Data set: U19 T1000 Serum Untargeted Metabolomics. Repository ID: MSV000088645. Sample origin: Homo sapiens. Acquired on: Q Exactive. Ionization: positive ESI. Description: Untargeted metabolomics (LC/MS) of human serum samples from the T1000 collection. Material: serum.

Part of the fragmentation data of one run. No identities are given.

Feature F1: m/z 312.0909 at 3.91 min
strong (>30%): 312.0904
medium (5-30%): 283.0681 74.0967 91.8918 248.9011 274.1216 156.0770 90.9767 257.7832 284.0715 104.9106 58.0070 208.0444 120.0806 90.9603
